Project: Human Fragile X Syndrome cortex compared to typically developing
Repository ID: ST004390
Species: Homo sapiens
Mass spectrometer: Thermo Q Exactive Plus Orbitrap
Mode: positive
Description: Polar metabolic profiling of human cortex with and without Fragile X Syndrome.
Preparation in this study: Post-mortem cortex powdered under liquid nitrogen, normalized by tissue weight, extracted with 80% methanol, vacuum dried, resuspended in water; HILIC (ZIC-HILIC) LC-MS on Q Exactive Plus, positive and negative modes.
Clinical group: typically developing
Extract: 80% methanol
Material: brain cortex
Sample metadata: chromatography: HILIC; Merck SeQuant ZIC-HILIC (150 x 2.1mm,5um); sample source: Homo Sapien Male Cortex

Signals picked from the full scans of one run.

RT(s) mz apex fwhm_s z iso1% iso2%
437 86.006 9.3e4 26 - - -
437 133.101 7.6e4 33 - - -
437 188.130 7.4e4 28 - - -
438 144.982 3.0e5 13 - - -
438 132.011 1.3e5 25 - - -
438 158.165 1.3e5 69 - - -
438 181.008 1.1e5 14 - - -
438 313.161 8.6e4 23 - - -
438 204.009 8.0e4 10 - - -
439 188.035 3.8e5 16 - - -
439 248.124 3.4e5 29 - - -
439 129.066 2.9e5 20 - - -
439 159.149 1.5e5 82 - - -
439 125.071 1.5e5 27 - - -
439 112.076 9.7e4 35 - - -
439 156.102 8.7e4 17 - - -
439 256.263 5.3e4 9 - - -
441 279.046 3.8e5 17 - - -
441 666.131 3.6e5 23 - - -
441 149.027 3.2e5 13 - - -
441 124.039 1.4e5 20 - - -
441 256.081 9.7e4 19 - - -
441 186.196 9.2e4 62 - - -
442 246.181 5.7e5 19 - - -
442 416.373 3.1e5 63 - - -
442 233.058 2.8e5 14 - - -
442 273.155 1.6e5 25 - - -
442 688.112 8.6e4 14 - - -
442 98.060 5.9e4 17 - - -
444 147.022 1.7e5 14 - - -
444 690.122 8.9e4 14 - - -
444 402.093 5.3e4 12 - - -
445 276.144 4.4e5 16 1 24 -
445 279.118 3.3e5 17 - - -
445 380.112 9.3e4 14 - - -
445 107.071 7.5e4 25 - - -
445 596.272 5.7e4 16 - - -
445 165.049 5.7e4 10 - - -
445 253.129 5.1e4 7 - - -
447 574.094 2.2e5 20 - - -
447 299.171 1.9e5 16 - - -
447 265.085 1.7e5 23 - - -
447 155.010 8.1e4 16 - - -
447 161.038 7.5e4 14 - - -
447 305.127 6.9e4 13 - - -
447 120.102 6.5e4 19 - - -
447 118.082 5.9e4 22 - - -
447 285.013 5.8e4 10 - - -
447 277.199 5.2e4 17 - - -
448 344.090 1.7e5 16 - - -
448 212.999 1.2e5 19 - - -
448 180.102 1.1e5 38 - - -
448 94.066 8.4e4 16 - - -
448 334.139 6.8e4 13 - - -
448 414.190 6.2e4 12 - - -
448 227.102 5.9e4 16 - - -
448 113.060 5.4e4 22 - - -
450 270.119 5.9e5 22 1 13 -
450 269.039 5.8e5 15 - - -
450 168.077 3.1e5 16 - - -
450 291.021 1.7e5 17 - - -
450 146.980 1.2e5 16 - - -
450 429.207 5.7e4 17 - - -
450 273.058 5.4e4 9 - - -
450 91.030 5.3e4 16 - - -
450 287.067 4.9e4 7 - - -
450 142.159 4.9e4 19 - - -
451 173.021 2.2e5 15 - - -
451 160.060 1.4e5 15 - - -
451 169.036 9.1e4 13 - - -
451 181.061 5.8e4 7 - - -
451 172.112 4.8e4 13 - - -
452 259.092 2.9e5 16 - - -
452 690.354 1.2e5 19 - - -
452 100.076 1.1e5 55 - - -
452 290.182 1.1e5 17 - - -
452 169.058 1.0e5 19 - - -
452 300.165 9.8e4 19 - - -
452 175.131 4.9e4 10 - - -
454 234.108 2.8e5 29 - - -
454 256.090 1.6e5 25 - - -
454 236.059 6.9e4 13 - - -
454 272.124 6.3e4 16 - - -
454 124.076 4.7e4 16 - - -
454 217.082 4.4e4 10 - - -
455 119.090 5.3e5 58 - - -
455 187.108 4.3e5 13 - - -
455 322.106 2.4e5 17 - - -
455 150.058 2.1e5 15 - - -
455 229.155 2.0e5 6 - - -
455 218.048 1.5e5 20 - - -
455 168.069 8.8e4 13 - - -
455 257.124 8.3e4 19 - - -
455 642.150 8.0e4 7 - - -
455 213.160 7.3e4 23 - - -
455 142.086 7.1e4 23 - - -
455 293.063 6.6e4 19 - - -
455 118.091 6.1e4 16 - - -
455 115.095 6.0e4 17 - - -
455 271.143 6.0e4 17 - - -
